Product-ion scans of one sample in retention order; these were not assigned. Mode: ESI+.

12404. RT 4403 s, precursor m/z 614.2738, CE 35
253.240 15
488.214 48
495.377 17
539.393 20
553.305 17
554.408 16
568.226 25
595.370 61
596.452 100
597.402 13

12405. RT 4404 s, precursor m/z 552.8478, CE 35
403.067 6
404.265 24
405.334 100
406.369 8
423.316 10
426.333 6
477.307 7
507.841 5
534.424 17
535.347 10

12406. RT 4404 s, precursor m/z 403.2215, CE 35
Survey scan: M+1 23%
211.034 59
234.067 19
274.202 39
358.311 17
368.268 27
375.299 27
376.409 17
385.448 26
386.311 100
387.314 71

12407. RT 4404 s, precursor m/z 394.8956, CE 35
301.335 8
348.184 5
349.254 6
353.077 36
354.124 28
358.403 5
366.009 6
367.134 8
376.315 29
377.415 100

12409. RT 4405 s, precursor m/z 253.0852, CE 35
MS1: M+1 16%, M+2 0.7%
129.059 9
150.982 100
152.042 18
167.097 3
179.229 3
185.219 3
197.097 4
225.112 4
226.153 3
238.188 18

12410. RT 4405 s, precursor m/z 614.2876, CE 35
381.429 42
434.081 28
553.727 33
564.214 32
569.412 28
577.485 28
583.498 34
595.344 86
596.321 100
597.359 30

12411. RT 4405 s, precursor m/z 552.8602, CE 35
403.265 9
404.354 31
405.320 100
406.363 14
423.101 23
477.331 9
493.346 9
520.389 10
534.438 24
535.454 12

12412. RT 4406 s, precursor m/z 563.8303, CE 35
289.239 16
361.135 15
417.272 100
435.169 31
488.260 12
489.193 58
501.260 13
520.397 14
545.564 65
546.579 30

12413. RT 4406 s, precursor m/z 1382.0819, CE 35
652.522 18
883.311 85
1217.847 100

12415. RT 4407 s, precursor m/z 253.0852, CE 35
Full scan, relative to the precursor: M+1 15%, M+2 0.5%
129.050 7
151.046 100
152.054 21
167.119 5
182.087 4
185.040 7
194.145 4
207.122 4
225.127 9
238.183 15

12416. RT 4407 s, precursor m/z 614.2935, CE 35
415.402 30
441.145 28
455.486 29
497.893 26
536.312 34
555.018 25
568.408 31
582.427 29
595.521 100
596.517 93

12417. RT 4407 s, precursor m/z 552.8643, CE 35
403.264 20
404.299 19
405.330 100
406.361 11
423.209 16
477.419 16
492.806 9
524.414 9
534.391 21
535.448 12

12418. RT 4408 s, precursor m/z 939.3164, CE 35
772.206 26
800.326 36
813.071 18
824.474 24
877.602 22
892.299 22
906.709 30
907.379 28
920.560 100
921.526 26

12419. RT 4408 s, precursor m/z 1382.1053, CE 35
697.317 100
979.488 52
1253.030 18
1279.057 43
1304.839 40

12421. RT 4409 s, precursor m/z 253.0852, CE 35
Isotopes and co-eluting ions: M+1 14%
129.099 7
151.070 100
151.994 23
198.224 3
225.114 8
238.130 22
251.185 3

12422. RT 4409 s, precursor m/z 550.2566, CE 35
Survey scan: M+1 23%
403.275 100
421.248 8
475.289 7
532.361 3

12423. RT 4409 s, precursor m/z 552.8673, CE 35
403.488 12
404.413 23
405.343 100
406.233 10
423.286 9
477.347 11
493.574 9
520.386 13
534.286 25
535.361 11

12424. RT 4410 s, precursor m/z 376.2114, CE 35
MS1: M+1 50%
128.026 15
145.948 100
357.212 2
358.288 15
359.365 3

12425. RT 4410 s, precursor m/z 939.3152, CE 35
546.651 35
712.344 31
795.652 33
848.396 48
855.553 33
874.090 39
906.463 30
920.005 58
920.815 100
921.557 92

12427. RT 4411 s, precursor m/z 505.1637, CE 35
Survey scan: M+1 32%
234.130 19
253.120 77
406.321 16
420.466 17
431.513 16
445.126 16
486.686 74
487.508 100
488.491 22
496.132 34

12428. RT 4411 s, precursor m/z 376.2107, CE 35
117.913 3
127.982 17
145.923 100
358.292 9
359.324 3

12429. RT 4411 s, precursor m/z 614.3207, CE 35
353.135 39
381.218 29
441.409 32
478.458 27
549.525 41
578.307 29
592.011 32
595.648 100
596.377 60
597.817 34

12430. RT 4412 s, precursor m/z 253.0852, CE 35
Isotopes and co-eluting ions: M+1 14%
128.962 11
129.985 17
150.989 84
152.065 100
153.059 31
168.154 8
226.088 8
227.061 11
237.283 8
239.130 40

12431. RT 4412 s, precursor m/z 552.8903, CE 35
403.393 15
405.324 100
406.454 17
423.168 22
476.381 10
477.447 17
493.396 10
520.445 21
534.371 27
535.517 11

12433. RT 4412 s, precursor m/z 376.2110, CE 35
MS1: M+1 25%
118.075 2
127.982 15
145.971 100
246.244 2
357.385 2
358.296 7

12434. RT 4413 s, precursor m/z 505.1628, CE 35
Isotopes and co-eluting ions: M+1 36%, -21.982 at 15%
177.165 37
253.152 89
308.378 50
377.335 31
431.008 34
455.297 33
459.062 42
461.415 32
486.488 100
487.352 94

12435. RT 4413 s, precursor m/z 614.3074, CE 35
531.716 20
547.586 23
551.057 25
569.864 23
576.779 19
583.483 35
589.125 21
595.456 100
596.456 95
597.791 19

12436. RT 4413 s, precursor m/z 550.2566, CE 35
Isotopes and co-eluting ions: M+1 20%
403.274 100
421.100 8
475.387 9
532.395 2

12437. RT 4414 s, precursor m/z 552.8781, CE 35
403.294 15
404.406 20
405.258 100
406.124 7
422.752 6
423.391 14
477.433 13
520.377 19
534.366 9
535.447 9

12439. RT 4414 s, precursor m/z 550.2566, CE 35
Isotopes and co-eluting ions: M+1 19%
327.229 2
403.258 100
421.142 7
475.373 8
532.440 3

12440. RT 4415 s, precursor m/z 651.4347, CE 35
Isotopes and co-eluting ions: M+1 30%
271.072 24
425.354 4
519.218 13
601.229 5
633.436 100

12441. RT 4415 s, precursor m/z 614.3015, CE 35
371.880 42
403.212 56
440.921 70
549.186 37
565.935 50
568.558 77
577.305 33
578.315 40
595.091 81
596.296 100

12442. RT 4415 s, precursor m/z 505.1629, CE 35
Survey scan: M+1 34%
253.089 30
385.226 22
431.099 21
431.792 24
442.445 22
459.284 24
469.459 20
486.274 53
487.267 100
495.709 56

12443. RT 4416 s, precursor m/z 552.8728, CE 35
403.348 10
404.273 14
405.294 100
406.412 15
423.039 20
477.428 11
524.471 9
534.129 13
535.240 15
543.570 8

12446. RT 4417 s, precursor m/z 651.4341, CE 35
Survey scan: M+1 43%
271.097 32
425.271 3
519.192 21
601.455 5
633.463 100

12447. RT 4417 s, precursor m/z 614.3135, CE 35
403.166 42
540.002 26
553.445 23
567.501 23
568.242 35
577.319 35
581.626 31
595.415 72
596.387 100
604.732 59

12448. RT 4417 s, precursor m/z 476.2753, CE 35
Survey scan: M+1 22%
335.288 100
457.811 3
458.420 4

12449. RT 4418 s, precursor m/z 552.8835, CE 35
403.222 13
404.221 20
405.319 100
406.320 10
423.090 16
476.315 8
520.483 9
524.562 11
534.298 12
535.378 16

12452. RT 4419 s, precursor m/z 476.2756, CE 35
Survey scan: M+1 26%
335.280 100
458.251 6

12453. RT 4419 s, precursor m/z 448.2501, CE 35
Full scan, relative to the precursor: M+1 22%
169.046 5
191.245 5
195.039 3
209.037 8
238.098 7
256.058 39
276.974 3
325.378 4
359.294 100
430.438 7

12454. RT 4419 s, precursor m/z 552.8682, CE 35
403.287 10
405.284 100
406.343 14
423.189 14
477.314 10
492.487 8
520.483 12
524.336 14
534.413 20
535.468 7

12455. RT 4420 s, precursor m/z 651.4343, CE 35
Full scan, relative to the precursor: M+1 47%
271.089 47
425.381 2
519.143 30
565.268 2
600.770 3
601.430 8
615.319 2
619.346 2
632.945 10
633.565 100

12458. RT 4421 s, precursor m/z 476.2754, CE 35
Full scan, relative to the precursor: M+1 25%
335.290 100
458.387 5

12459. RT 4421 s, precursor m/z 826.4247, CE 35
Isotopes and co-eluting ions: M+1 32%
483.415 12
501.470 23
612.481 42
630.524 16
648.484 20
746.574 15
772.556 11
790.517 67
807.806 13
808.599 100

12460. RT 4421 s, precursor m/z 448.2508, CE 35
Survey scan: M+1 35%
169.058 7
177.095 4
191.183 6
209.128 7
238.048 11
256.112 41
263.188 4
327.328 4
359.221 100
413.305 3

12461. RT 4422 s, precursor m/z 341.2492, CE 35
109.026 3
121.002 3
135.051 4
149.084 3
247.277 5
323.356 100

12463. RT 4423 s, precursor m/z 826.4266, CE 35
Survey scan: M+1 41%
483.575 9
500.494 9
501.498 18
568.481 10
612.588 34
630.489 18
648.302 13
746.660 15
790.560 65
808.556 100

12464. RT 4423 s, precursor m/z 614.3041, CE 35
292.814 28
403.494 40
568.229 21
571.067 29
581.730 33
586.419 19
595.783 100
596.617 50
597.412 23
598.358 21

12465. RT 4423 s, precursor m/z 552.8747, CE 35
403.218 14
404.327 21
405.280 100
406.388 9
423.211 14
477.322 16
493.492 5
520.347 10
534.290 23
535.252 10

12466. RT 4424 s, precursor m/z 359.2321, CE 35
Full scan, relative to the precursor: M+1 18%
188.131 3
193.054 10
205.154 11
272.286 20
276.237 5
280.212 4
300.271 75
323.766 6
340.666 10
342.311 100

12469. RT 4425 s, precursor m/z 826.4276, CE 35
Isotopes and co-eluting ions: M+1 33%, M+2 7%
483.520 13
500.561 10
501.462 23
568.495 10
612.514 40
630.549 17
648.604 14
746.601 16
790.561 65
808.538 100

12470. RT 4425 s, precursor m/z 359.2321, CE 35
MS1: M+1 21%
148.107 4
193.168 6
205.067 14
272.211 26
276.237 7
282.253 5
300.249 79
314.211 4
324.334 15
342.295 100

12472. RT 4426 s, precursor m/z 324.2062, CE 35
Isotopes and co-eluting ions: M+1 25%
212.093 3
268.177 100

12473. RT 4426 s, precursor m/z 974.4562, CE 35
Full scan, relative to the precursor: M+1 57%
343.228 18
522.309 16
550.423 100
568.357 61
727.681 16
910.106 28
928.095 15
955.491 15
956.603 62
957.482 14

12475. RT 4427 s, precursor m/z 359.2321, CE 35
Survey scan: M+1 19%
193.073 6
205.078 11
272.188 22
276.195 4
282.266 5
300.198 70
324.226 11
340.676 11
341.374 35
342.289 100

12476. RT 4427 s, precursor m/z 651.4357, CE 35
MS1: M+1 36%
271.103 2
425.289 7
520.288 2
601.472 21
602.539 10
619.294 7
633.476 100
634.460 35

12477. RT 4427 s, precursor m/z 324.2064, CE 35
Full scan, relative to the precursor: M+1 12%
212.150 3
268.177 100

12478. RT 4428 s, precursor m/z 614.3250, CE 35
403.351 69
453.773 48
516.471 35
539.337 28
560.663 35
578.390 27
581.506 30
595.479 58
596.535 100
605.359 26

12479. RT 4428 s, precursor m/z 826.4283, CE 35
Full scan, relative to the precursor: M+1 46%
501.473 30
568.581 14
612.470 31
613.585 18
648.440 17
746.625 13
790.508 53
791.665 25
808.565 100
809.662 46

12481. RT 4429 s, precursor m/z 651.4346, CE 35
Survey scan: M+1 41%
425.312 8
426.390 3
601.404 21
602.471 11
619.268 5
633.465 100
634.460 36

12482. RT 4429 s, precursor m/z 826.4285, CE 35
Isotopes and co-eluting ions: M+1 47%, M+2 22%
500.651 17
501.531 29
502.458 17
612.469 37
630.522 17
648.428 20
790.524 66
791.615 27
808.575 100
809.644 45

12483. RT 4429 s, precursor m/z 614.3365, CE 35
364.829 28
403.241 55
538.516 23
540.769 27
554.732 29
568.302 20
579.081 38
581.548 23
595.509 64
596.301 100

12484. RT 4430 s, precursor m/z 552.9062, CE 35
374.121 7
376.453 5
404.387 30
405.322 100
406.323 12
423.330 15
477.263 8
534.288 22
535.300 14
543.492 5

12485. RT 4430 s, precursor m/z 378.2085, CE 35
117.955 13
136.006 100
146.052 18
147.065 5
243.227 22
277.108 5
294.232 7
308.285 5
359.271 44
360.310 21

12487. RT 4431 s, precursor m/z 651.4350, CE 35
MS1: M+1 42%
425.294 7
601.471 22
602.586 8
619.285 6
633.470 100
634.458 31

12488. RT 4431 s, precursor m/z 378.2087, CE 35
117.978 15
135.992 100
146.019 12
147.019 5
243.138 26
277.201 4
294.206 6
350.014 4
359.279 38
360.317 24

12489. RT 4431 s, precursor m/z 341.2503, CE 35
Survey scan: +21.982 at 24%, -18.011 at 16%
109.035 3
121.026 3
135.112 3
217.124 2
247.260 5
305.268 3
323.247 100

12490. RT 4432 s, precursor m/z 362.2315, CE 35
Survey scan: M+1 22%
132.064 100
274.297 4
302.298 7
326.237 4
343.289 8
344.301 16
345.343 2

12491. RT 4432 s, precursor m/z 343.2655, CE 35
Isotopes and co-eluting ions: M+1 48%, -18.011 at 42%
307.301 5
314.364 4
315.378 2
325.278 100

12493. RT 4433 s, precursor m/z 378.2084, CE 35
118.030 11
135.972 100
146.058 10
243.195 23
277.244 4
294.187 6
308.244 6
359.285 38
360.273 20
369.368 4

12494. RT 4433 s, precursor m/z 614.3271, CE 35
451.362 20
461.332 16
524.942 39
539.897 19
551.013 20
553.490 15
568.428 23
571.909 19
595.550 100
596.498 79

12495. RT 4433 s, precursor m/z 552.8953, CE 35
374.141 10
403.339 13
404.330 17
405.326 100
406.406 10
423.064 11
477.415 11
487.951 7
534.332 29
535.456 12

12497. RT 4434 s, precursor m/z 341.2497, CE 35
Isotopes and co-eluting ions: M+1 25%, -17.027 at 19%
121.093 4
135.080 3
149.138 2
217.226 2
247.270 3
256.171 3
299.260 2
305.329 3
323.265 100

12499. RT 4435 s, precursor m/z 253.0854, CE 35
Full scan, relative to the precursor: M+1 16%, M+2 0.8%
128.995 12
150.953 100
151.950 8
165.081 3
168.824 5
179.155 6
225.076 14
235.077 3
238.212 16
239.196 4

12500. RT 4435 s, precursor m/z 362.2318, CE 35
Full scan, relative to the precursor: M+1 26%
131.976 100
302.256 5
326.268 3
343.273 5
344.247 13
345.338 2

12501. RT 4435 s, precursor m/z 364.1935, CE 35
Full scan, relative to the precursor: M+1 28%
122.006 100
131.969 27
133.000 13
243.153 38
275.133 26
277.272 2
320.314 3
345.160 9
346.204 14
347.069 5

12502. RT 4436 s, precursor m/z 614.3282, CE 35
302.216 23
480.688 23
485.333 20
539.428 18
540.897 18
582.778 26
589.931 16
595.416 100
596.217 41
605.523 16

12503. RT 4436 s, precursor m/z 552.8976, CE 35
374.197 8
400.231 5
403.315 12
404.420 18
405.301 100
406.368 8
423.110 10
477.288 12
534.376 27
535.457 12

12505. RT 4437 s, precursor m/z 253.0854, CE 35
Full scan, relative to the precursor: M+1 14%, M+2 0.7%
128.948 9
151.002 100
152.017 10
167.036 5
178.975 4
197.143 6
225.118 12
235.160 11
238.049 31
239.018 4

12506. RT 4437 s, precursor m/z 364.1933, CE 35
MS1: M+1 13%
121.994 100
131.988 10
132.971 5
243.139 37
275.243 22
277.292 3
318.210 2
320.302 2
345.330 5
346.384 11

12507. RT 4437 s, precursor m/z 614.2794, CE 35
323.063 25
337.297 32
539.277 35
549.735 26
567.404 43
578.363 38
595.339 100
596.383 91
597.457 26
605.211 31

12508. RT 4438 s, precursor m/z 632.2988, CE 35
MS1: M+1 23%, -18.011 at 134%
204.059 8
295.168 52
307.240 8
356.377 21
382.412 65
400.344 16
485.250 100
557.285 11
600.495 9
614.407 15

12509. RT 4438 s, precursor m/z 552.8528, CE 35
374.246 10
400.347 7
403.297 17
404.306 29
405.304 100
406.429 13
423.243 8
477.221 11
534.369 29
535.398 18

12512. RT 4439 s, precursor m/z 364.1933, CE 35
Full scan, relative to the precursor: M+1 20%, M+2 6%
122.025 100
132.068 6
133.084 3
243.131 37
275.221 26
277.273 3
320.344 3
345.248 3
346.297 10

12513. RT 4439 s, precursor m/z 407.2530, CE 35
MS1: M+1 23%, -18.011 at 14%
288.345 3
320.243 78
331.332 24
345.298 14
363.167 15
372.334 4
375.410 12
388.140 4
389.368 100
390.306 10

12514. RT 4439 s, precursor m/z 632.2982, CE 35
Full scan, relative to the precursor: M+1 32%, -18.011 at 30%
295.181 52
307.139 11
356.222 23
382.318 71
384.468 12
400.258 19
417.215 7
485.376 100
557.382 13
614.460 9

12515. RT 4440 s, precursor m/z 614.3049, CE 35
251.231 34
433.139 36
492.374 47
508.163 34
553.296 30
581.099 38
595.483 100
596.444 100
600.345 26
604.632 40

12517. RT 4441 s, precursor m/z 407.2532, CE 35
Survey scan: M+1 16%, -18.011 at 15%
288.261 3
320.240 79
331.359 22
345.306 16
363.277 11
372.339 5
375.334 10
388.670 7
389.347 100
390.346 10

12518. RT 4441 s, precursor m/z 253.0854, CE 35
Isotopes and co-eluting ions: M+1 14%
128.981 2
150.949 16
152.049 2
167.130 1
197.185 1
225.091 1
235.209 1
236.204 1
238.156 3
253.085 100

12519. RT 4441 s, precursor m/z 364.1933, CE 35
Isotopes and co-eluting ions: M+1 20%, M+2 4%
121.917 100
122.911 5
243.152 28
244.214 8
275.132 20
276.119 5
346.248 8
347.196 5

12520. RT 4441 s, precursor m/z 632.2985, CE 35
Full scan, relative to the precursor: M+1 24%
204.106 9
295.085 57
307.143 7
356.367 24
382.314 74
383.831 9
400.279 13
485.359 100
557.478 11
614.510 11

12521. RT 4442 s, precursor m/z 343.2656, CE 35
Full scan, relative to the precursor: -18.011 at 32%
307.260 5
314.306 3
315.380 2
325.310 100

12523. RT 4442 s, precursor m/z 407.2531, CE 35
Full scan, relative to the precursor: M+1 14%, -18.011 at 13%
320.268 72
331.338 21
345.309 12
363.298 12
372.397 3
375.323 11
389.293 100
390.244 9

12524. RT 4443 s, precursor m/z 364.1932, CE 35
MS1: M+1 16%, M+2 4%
121.946 100
123.042 4
243.164 31
244.174 7
275.131 21
276.185 5
346.339 9
347.325 3

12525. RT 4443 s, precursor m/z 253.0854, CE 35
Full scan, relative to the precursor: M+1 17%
128.903 2
150.983 19
151.981 2
197.132 1
225.125 3
235.216 1
236.132 1
238.169 2
239.211 1
253.083 100

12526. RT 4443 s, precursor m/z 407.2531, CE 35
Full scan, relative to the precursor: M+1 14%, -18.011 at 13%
320.241 59
321.334 44
332.382 11
345.301 19
346.316 15
363.303 12
375.234 11
376.288 9
389.329 39
390.345 100

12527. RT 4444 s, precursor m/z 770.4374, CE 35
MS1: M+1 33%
461.956 34
641.400 44
680.499 40
684.147 57
723.865 73
726.920 55
746.808 42
751.800 100
752.665 62
753.577 76

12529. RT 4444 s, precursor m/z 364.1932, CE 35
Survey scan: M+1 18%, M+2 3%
121.931 100
123.012 5
243.101 31
244.156 8
275.169 19
276.166 5
277.286 2
346.356 9
347.248 3

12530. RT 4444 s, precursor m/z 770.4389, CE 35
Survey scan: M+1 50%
459.271 21
563.331 21
612.529 27
623.229 36
695.241 24
710.950 20
729.373 32
734.489 22
752.143 100
761.000 20

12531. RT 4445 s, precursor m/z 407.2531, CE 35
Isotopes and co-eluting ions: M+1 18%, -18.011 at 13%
320.247 89
321.294 59
332.321 11
345.352 23
346.340 18
363.289 19
372.248 11
375.246 18
389.286 44
390.315 100

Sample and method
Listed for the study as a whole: Petroselinum crispum, blank sample
Instrument: LTQ-FT (Thermo Fisher Scientific)
Sample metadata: cultivar: Paramount; tissue: root; organism: Petroselinum crispum
Title: LC-MS analysis of parsley
